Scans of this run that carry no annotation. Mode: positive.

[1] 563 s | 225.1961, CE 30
mz,intensity
62.139,259
73.278,163
94.157,188
102.116,141
107.210,133
107.831,158
221.904,161
225.196,999

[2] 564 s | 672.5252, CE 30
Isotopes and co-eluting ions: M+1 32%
mz,intensity
50.969,217
89.060,426
109.012,247
112.946,182
302.795,999
344.921,215
345.052,275
356.174,200
553.072,236
576.736,269

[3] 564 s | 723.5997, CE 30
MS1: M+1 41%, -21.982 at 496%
mz,intensity
62.928,67
86.097,108
146.982,82
274.965,65
292.940,73
302.792,249
348.402,64
437.018,73
465.313,64
467.183,63
529.877,61
540.474,299
616.484,61
723.601,999

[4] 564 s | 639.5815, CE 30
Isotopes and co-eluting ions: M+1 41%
mz,intensity
86.903,236
105.070,490
161.865,230
182.925,248
195.162,241
302.790,999
358.310,411
390.988,302
408.296,254
408.330,256
541.225,301
595.464,241
617.267,265

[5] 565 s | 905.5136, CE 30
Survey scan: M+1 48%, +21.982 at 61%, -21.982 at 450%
mz,intensity
283.018,999
302.801,561
366.762,221
638.859,262
702.057,465
836.574,230

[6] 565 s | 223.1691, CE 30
mz,intensity
73.029,819
75.927,313
86.038,283
89.060,528
89.990,283
101.955,331
135.139,273
149.097,252
193.156,277
206.212,312
223.169,999

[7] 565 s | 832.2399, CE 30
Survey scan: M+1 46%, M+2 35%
mz,intensity
61.894,398
84.878,429
184.073,999
302.781,813
302.802,717
355.068,498
406.322,488
448.824,447
564.353,472
702.487,530
702.572,533

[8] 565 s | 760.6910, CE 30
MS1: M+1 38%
mz,intensity
60.082,233
89.060,262
112.861,223
146.844,269
153.859,241
195.076,279
302.785,999
384.325,848
388.366,253
401.350,253
402.249,263
506.461,233
509.052,257

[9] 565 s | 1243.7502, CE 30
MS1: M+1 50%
mz,intensity
87.006,463
126.027,527
264.268,999
302.794,885
648.165,572
725.643,521
979.248,741

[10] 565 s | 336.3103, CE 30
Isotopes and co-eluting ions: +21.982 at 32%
mz,intensity
89.060,999
108.917,567
147.850,463
151.097,753
302.802,634

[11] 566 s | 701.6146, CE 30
mz,intensity
86.097,42
184.073,999
384.325,120

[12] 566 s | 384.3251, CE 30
mz,intensity
53.962,443
55.020,446
92.003,481
105.970,514
131.085,726
151.847,486
222.747,593
226.859,467
287.117,527
302.779,858
302.799,979
384.325,999

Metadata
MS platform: Thermo Q Exactive HF-X Orbitrap
Study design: Hep3B liver cells expressing wild type or I148M mutant PNPLA3 were grown with or without oleic acid to study effects on the cellular lipidome. The design crosses genotype with oleic acid supplementation, with three biological replicates and technical injections each.
Run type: pooled QC
Method: data-dependent MS2, positive mode
Sample: material: Hep3B Cells; chromatography: Reversed phase; Thermo Accucore C30 (150 x 2.1mm,2.6um)
Project: Hep3B PNPLA3 wild type and PNPLA3(I148M) lipidomics
Accession: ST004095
